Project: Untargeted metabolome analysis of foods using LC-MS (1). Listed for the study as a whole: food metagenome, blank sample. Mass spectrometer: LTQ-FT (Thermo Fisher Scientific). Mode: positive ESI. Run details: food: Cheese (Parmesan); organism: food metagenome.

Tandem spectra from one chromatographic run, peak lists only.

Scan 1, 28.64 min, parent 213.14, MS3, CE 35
# peak_mz Intensity
1 70.053 20.8
2 115.997 100.0

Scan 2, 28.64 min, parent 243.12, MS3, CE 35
# peak_mz Intensity
1 129.042 51.5
2 132.082 11.6
3 197.087 100.0
4 225.100 76.8

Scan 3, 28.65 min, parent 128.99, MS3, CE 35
# peak_mz Intensity
1 83.881 100.0
2 100.914 6.0
3 111.137 3.3

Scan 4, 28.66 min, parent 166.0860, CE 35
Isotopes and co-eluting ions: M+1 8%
# peak_mz Intensity
1 119.952 100.0
2 148.962 9.7

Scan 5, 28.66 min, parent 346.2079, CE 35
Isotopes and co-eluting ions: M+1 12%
# peak_mz Intensity
1 187.109 4.3
2 212.041 4.4
3 229.163 13.6
4 247.204 100.0
5 257.247 5.3
6 287.146 2.5
7 328.211 3.7

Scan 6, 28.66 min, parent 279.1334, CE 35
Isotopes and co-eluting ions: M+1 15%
# peak_mz Intensity
1 116.080 2.3
2 121.029 2.2
3 136.039 58.7
4 151.076 4.4
5 182.091 100.0
6 235.118 27.9
7 236.125 3.7
8 263.104 30.2
9 264.094 53.9
10 272.244 2.1

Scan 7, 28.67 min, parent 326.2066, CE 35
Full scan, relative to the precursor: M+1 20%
# peak_mz Intensity
1 183.145 12.6
2 211.083 100.0
3 213.108 40.8

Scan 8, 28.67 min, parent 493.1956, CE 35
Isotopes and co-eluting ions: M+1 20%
# peak_mz Intensity
1 169.188 2.5
2 214.866 4.4
3 246.962 2.8
4 252.082 8.8
5 270.187 33.9
6 279.211 15.5
7 299.999 23.1
8 301.182 4.7
9 318.116 33.4
10 328.037 71.1
11 328.988 14.7
12 346.162 100.0
13 357.761 3.2
14 376.109 16.7
15 394.132 46.3
16 409.502 5.6
17 427.103 4.8
18 429.186 8.4
19 438.917 5.3
20 447.166 8.2
21 448.432 5.9
22 457.267 19.4
23 475.271 77.9

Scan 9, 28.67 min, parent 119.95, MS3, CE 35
# peak_mz Intensity
1 91.898 14.0
2 93.040 100.0
3 102.904 31.2

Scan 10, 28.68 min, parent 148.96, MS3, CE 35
# peak_mz Intensity
1 107.007 3.2
2 130.944 100.0

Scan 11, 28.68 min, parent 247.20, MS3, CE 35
# peak_mz Intensity
1 73.747 2.2
2 111.836 7.3
3 112.970 5.8
4 113.878 34.5
5 115.161 3.3
6 115.932 4.2
7 156.953 4.8
8 158.089 3.5
9 166.193 4.0
10 169.015 4.4
11 175.065 92.0
12 184.268 3.5
13 185.050 4.5
14 187.084 100.0
15 188.093 33.2
16 201.068 2.3
17 212.169 14.2
18 213.180 27.1
19 229.082 43.9
20 230.102 19.2

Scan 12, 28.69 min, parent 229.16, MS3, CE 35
# peak_mz Intensity
1 69.918 2.6
2 112.023 4.9
3 140.191 2.0
4 168.981 5.8
5 187.122 100.0
6 194.076 5.5
7 201.114 18.7
8 210.991 2.5
9 212.222 6.6

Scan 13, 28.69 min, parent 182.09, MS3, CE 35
# peak_mz Intensity
1 135.991 20.5
2 164.951 100.0

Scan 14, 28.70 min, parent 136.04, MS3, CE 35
# peak_mz Intensity
1 90.838 11.1
2 108.836 2.7
3 119.010 100.0

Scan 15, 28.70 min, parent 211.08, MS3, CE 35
# peak_mz Intensity
1 125.936 12.1
2 142.896 2.4
3 167.194 3.9
4 183.015 100.0

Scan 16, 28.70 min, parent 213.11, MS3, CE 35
# peak_mz Intensity
1 69.897 17.0
2 115.885 100.0

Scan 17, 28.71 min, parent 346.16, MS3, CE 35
# peak_mz Intensity
1 247.046 9.4
2 252.105 21.2
3 299.863 25.1
4 300.949 3.1
5 318.214 33.0
6 328.040 100.0
7 328.939 9.5

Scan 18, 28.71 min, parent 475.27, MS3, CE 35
# peak_mz Intensity
1 171.183 13.5
2 211.322 7.8
3 246.959 4.4
4 261.032 5.6
5 300.049 18.6
6 317.946 8.9
7 327.956 100.0
8 376.329 7.5
9 381.458 7.5
10 427.449 23.9
11 429.012 16.5
12 429.646 12.4
13 457.136 23.3

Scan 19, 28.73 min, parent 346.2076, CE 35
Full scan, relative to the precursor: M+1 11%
# peak_mz Intensity
1 187.079 5.0
2 212.102 4.3
3 229.140 14.1
4 247.129 100.0
5 257.183 3.6
6 286.259 3.0
7 287.173 2.4
8 328.179 2.7
9 329.275 2.3

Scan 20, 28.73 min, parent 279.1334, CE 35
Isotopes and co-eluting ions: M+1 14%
# peak_mz Intensity
1 116.016 38.3
2 135.965 27.1
3 147.105 4.3
4 149.984 3.7
5 204.784 2.5
6 215.141 3.6
7 233.008 10.0
8 234.108 6.4
9 261.142 7.2
10 262.205 100.0

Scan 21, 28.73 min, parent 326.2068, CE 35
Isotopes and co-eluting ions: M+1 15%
# peak_mz Intensity
1 183.134 10.3
2 211.038 100.0
3 213.089 42.0

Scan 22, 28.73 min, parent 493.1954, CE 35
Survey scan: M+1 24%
# peak_mz Intensity
1 147.945 2.3
2 171.025 2.9
3 214.915 6.0
4 229.046 2.7
5 247.103 8.3
6 252.123 9.0
7 270.141 37.6
8 279.093 9.4
9 299.942 15.5
10 302.285 2.2
11 318.131 40.3
12 327.995 46.2
13 328.970 8.7
14 346.125 100.0
15 358.094 4.7
16 376.184 18.6
17 381.329 2.6
18 394.027 42.9
19 427.341 3.7
20 429.223 12.7
21 457.227 28.4
22 473.924 2.6
23 475.167 42.5
24 476.095 2.1
25 483.824 2.2

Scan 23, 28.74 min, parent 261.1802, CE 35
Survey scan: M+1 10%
# peak_mz Intensity
1 129.051 30.3
2 147.072 5.7
3 243.095 100.0
4 244.158 4.1

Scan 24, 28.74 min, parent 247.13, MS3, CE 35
# peak_mz Intensity
1 111.806 5.0
2 113.070 7.1
3 114.024 25.4
4 115.083 8.3
5 157.112 2.1
6 158.027 5.2
7 166.990 2.6
8 169.096 7.3
9 175.002 67.3
10 187.085 100.0
11 188.031 36.3
12 205.312 2.0
13 212.072 10.9
14 213.099 34.6
15 229.156 34.3
16 230.146 18.5

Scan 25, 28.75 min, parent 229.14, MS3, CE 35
# peak_mz Intensity
1 112.041 4.4
2 115.021 12.0
3 140.030 2.7
4 169.060 2.6
5 187.084 100.0
6 201.234 17.5
7 211.089 2.7
8 212.294 3.1

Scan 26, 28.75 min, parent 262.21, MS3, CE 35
# peak_mz Intensity
1 114.003 17.9
2 120.954 15.1
3 130.246 3.2
4 142.022 3.2
5 147.025 19.9
6 216.195 8.8
7 220.152 5.6
8 234.133 100.0

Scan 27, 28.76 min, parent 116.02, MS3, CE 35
# peak_mz Intensity
1 69.932 100.0

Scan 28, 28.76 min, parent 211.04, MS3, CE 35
# peak_mz Intensity
1 69.934 2.5
2 125.868 8.8
3 143.073 2.6
4 154.601 4.0
5 167.206 4.7
6 183.081 100.0

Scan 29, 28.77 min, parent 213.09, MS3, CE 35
# peak_mz Intensity
1 69.925 66.0
2 115.916 100.0

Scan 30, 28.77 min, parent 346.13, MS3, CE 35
# peak_mz Intensity
1 131.622 7.2
2 252.354 9.1
3 300.047 11.1
4 318.065 18.3
5 328.158 100.0
